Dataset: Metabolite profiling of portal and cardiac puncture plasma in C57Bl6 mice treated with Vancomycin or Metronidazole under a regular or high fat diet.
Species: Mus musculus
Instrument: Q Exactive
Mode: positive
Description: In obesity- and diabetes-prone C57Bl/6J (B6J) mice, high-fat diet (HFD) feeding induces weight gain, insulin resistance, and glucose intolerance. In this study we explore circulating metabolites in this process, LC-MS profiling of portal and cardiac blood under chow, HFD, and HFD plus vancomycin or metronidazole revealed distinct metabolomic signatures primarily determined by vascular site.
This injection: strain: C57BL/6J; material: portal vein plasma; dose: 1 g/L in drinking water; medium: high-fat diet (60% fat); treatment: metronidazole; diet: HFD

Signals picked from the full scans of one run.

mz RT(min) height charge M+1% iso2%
588.339 7.67 2.3e5 1 42 -
480.342 7.67 2.0e5 1 32 -
644.268 7.67 1.6e5 - - -
410.845 7.67 1.5e5 - - -
258.897 7.67 1.5e6 1 3 14
348.824 7.67 1.8e5 - - -
174.895 7.68 2.7e6 - - -
106.950 7.68 6.9e5 - - -
280.837 7.68 5.6e5 - - -
576.339 7.68 5.1e5 1 32 11
176.893 7.68 4.0e5 - - -
233.077 7.68 3.9e5 - - -
342.858 7.68 3.8e5 - - -
189.051 7.68 3.5e5 - - -
453.734 7.68 3.0e5 2 44 -
364.798 7.68 3.0e5 - - -
214.849 7.68 6.6e5 - - -
426.819 7.68 4.0e5 - - -
510.780 7.68 3.5e5 - - -
464.199 7.68 3.1e5 2 49 -
448.759 7.68 1.6e5 - - -
380.772 7.69 3.7e5 - - -
192.909 7.69 3.7e5 - - -
298.809 7.69 1.6e5 - - -
296.811 7.69 5.9e5 - - -
594.741 7.69 1.9e5 - - -
360.830 7.70 4.2e5 - - -
712.645 7.70 2.4e5 - - -
690.250 7.70 2.2e5 1 31 -
696.672 7.70 1.8e5 - - -
606.292 7.70 2.3e6 1 33 8
358.832 7.70 1.3e6 - - -
442.793 7.70 1.3e6 1 7 35
528.753 7.70 4.5e5 - - -
79.989 7.70 3.1e5 - - -
464.733 7.70 1.9e5 - - -
458.767 7.70 2.3e6 1 7 39
542.728 7.70 1.8e6 1 8 51
374.806 7.70 1.4e6 1 5 42
526.755 7.70 9.7e5 - - -
252.044 7.70 8.0e5 - - -
294.841 7.70 5.7e5 - - -
626.688 7.70 4.8e5 - - -
610.713 7.70 4.4e5 - - -
710.648 7.70 3.1e5 - - -
210.881 7.70 2.9e5 - - -
546.724 7.70 2.2e5 - - -
570.341 7.70 2.1e5 - - -
612.712 7.70 2.0e5 - - -
462.764 7.70 1.8e5 - - -
382.770 7.70 1.5e5 - - -
794.607 7.70 1.5e5 - - -
694.673 7.71 3.0e5 - - -
586.324 7.71 2.4e5 - - -
778.633 7.71 1.9e5 - - -
560.290 7.71 5.9e5 1 37 -
714.269 7.71 4.9e5 - - -
126.920 7.71 3.3e5 - - -
726.212 7.71 3.2e5 1 35 -
628.686 7.71 2.4e5 - - -
730.243 7.72 1.3e6 1 36 28
642.252 7.72 1.2e6 1 33 -
184.072 7.72 3.6e5 - - -
548.369 7.72 3.7e5 1 36 -
277.103 7.72 2.0e5 - - -
630.309 7.73 1.1e6 1 32 -
86.096 7.73 9.4e5 1 11 -
618.252 7.73 4.8e5 1 33 10
123.927 7.73 4.4e5 - - -
131.090 7.73 2.7e5 - - -
715.273 7.73 1.9e5 1 54 -
506.357 7.73 1.8e5 - - -
207.205 7.73 1.6e5 - - -
666.252 7.74 7.3e5 1 31 -
182.984 7.74 5.1e5 - - -
279.937 7.74 3.1e5 - - -
798.230 7.74 2.4e5 - - -
363.897 7.74 1.8e5 - - -
102.127 7.74 1.8e6 - - -
261.926 7.74 4.2e5 - - -
197.974 7.74 3.1e5 - - -
126.136 7.74 2.8e5 - - -
179.981 7.74 2.6e5 - - -
750.210 7.74 2.0e5 - - -
247.127 7.74 1.7e5 - - -
195.976 7.74 1.8e6 - - -
650.278 7.74 3.5e5 1 36 -
584.307 7.74 3.0e5 1 58 -
330.109 7.74 1.9e5 - - -
223.971 7.75 9.1e5 - - -
84.044 7.75 1.9e5 - - -
329.913 7.75 1.8e5 - - -
644.269 7.75 5.4e5 1 33 -
347.923 7.75 2.0e5 - - -
345.887 7.75 1.6e5 - - -
566.317 7.76 1.2e6 1 32 -
180.002 7.76 8.2e5 - - -
207.997 7.76 5.6e5 - - -
628.294 7.76 4.2e5 1 31 -
130.049 7.76 9.8e5 1 10 -
102.054 7.76 7.4e5 - - -
245.952 7.76 3.2e5 - - -
182.984 7.77 4.2e5 - - -
141.958 7.77 2.0e5 - - -
126.054 7.77 1.7e5 - - -
102.127 7.77 2.1e6 - - -
104.070 7.77 7.1e5 - - -
548.308 7.78 1.1e6 1 24 7
180.903 7.78 1.7e5 - - -
164.028 7.78 1.7e5 - - -
192.023 7.78 1.7e5 - - -
282.117 7.78 3.5e5 - - -
376.205 7.78 1.6e5 - - -
532.334 7.79 2.8e5 - - -
142.947 7.79 1.6e5 - - -
150.112 7.79 7.9e5 1 9 -
242.924 7.79 2.4e5 - - -
146.979 7.79 1.6e5 - - -
626.277 7.80 5.5e5 1 32 -
520.304 7.80 2.0e5 - - -
141.958 7.80 1.7e5 - - -
610.304 7.80 4.1e5 - - -
165.987 7.81 5.6e5 - - -
130.086 7.81 4.7e5 - - -
561.292 7.81 2.7e5 - - -
130.082 7.81 2.2e5 - - -
181.961 7.81 3.0e5 - - -
246.168 7.82 1.3e6 1 16 -
175.070 7.82 1.7e5 - - -
508.337 7.83 4.9e5 1 29 -
603.282 7.83 1.9e5 - - -
560.290 7.83 8.0e5 - - -
150.013 7.83 4.9e5 - - -
88.039 7.83 3.8e5 - - -
478.325 7.83 3.6e5 - - -
465.784 7.83 2.6e5 - - -
423.272 7.83 2.2e5 - - -
318.189 7.83 4.9e5 - - -
537.294 7.83 3.3e5 1 17 -
182.984 7.84 1.0e6 - - -
184.984 7.84 2.0e5 - - -
465.283 7.84 6.5e5 - - -
523.344 7.84 5.8e5 - - -
510.389 7.84 4.1e5 1 29 -
777.979 7.84 2.1e5 1 23 -
599.435 7.84 1.5e5 - - -
124.082 7.85 5.4e5 - - -
602.279 7.85 5.0e5 - - -
86.096 7.85 6.8e5 - - -
765.979 7.85 2.0e5 2 78 -
502.327 7.85 1.9e5 - - -
120.101 7.86 1.3e6 1 12 -
245.148 7.86 3.2e5 - - -
586.305 7.87 6.2e5 1 35 -
540.363 7.87 4.8e5 1 28 6
172.096 7.87 2.4e5 - - -
391.281 7.87 2.2e5 - - -
116.106 7.87 1.9e5 - - -
508.373 7.87 7.4e5 1 30 -
120.101 7.88 1.7e6 - - -
90.054 7.88 5.6e5 - - -
102.127 7.89 2.5e6 - - -
90.976 7.89 5.9e5 - - -
171.185 7.89 8.9e5 - - -
226.950 7.89 1.6e5 - - -
102.127 7.90 2.6e6 - - -
482.321 7.90 9.7e5 1 25 -
84.911 7.90 1.8e5 - - -
189.051 7.90 1.6e5 - - -
134.018 7.91 9.6e5 - - -
214.084 7.91 1.8e5 - - -
532.277 7.92 8.7e5 1 28 -
520.278 7.92 3.2e5 1 27 7
516.303 7.93 9.9e5 1 29 -
504.303 7.93 3.8e5 1 24 -
102.127 7.93 2.6e6 - - -
202.118 7.93 2.2e6 1 8 -
629.346 7.93 4.9e5 1 33 -
329.007 7.93 4.0e5 1 10 -
316.173 7.93 2.7e5 - - -
627.331 7.93 2.2e5 1 29 -
562.323 7.93 2.0e5 - - -
142.947 7.93 2.0e5 - - -
421.256 7.93 2.0e5 2 40 -
646.120 7.93 1.9e5 1 21 -
348.068 7.94 4.0e5 - - -
535.092 7.94 2.0e5 1 17 -
91.058 7.94 7.3e5 - - -
372.049 7.94 4.1e5 1 11 -
356.075 7.95 1.8e6 1 8 2
149.992 7.95 1.4e6 1 4 7
313.033 7.95 6.9e5 1 8 -
467.105 7.95 3.4e5 1 15 -
261.020 7.95 2.4e5 - - -
578.133 7.95 2.4e5 1 19 -
653.346 7.95 2.0e5 - - -
572.326 7.95 2.0e5 1 30 -
91.058 7.95 8.9e5 1 13 -
245.047 7.95 7.2e5 - - -
520.314 7.95 7.0e5 1 32 7
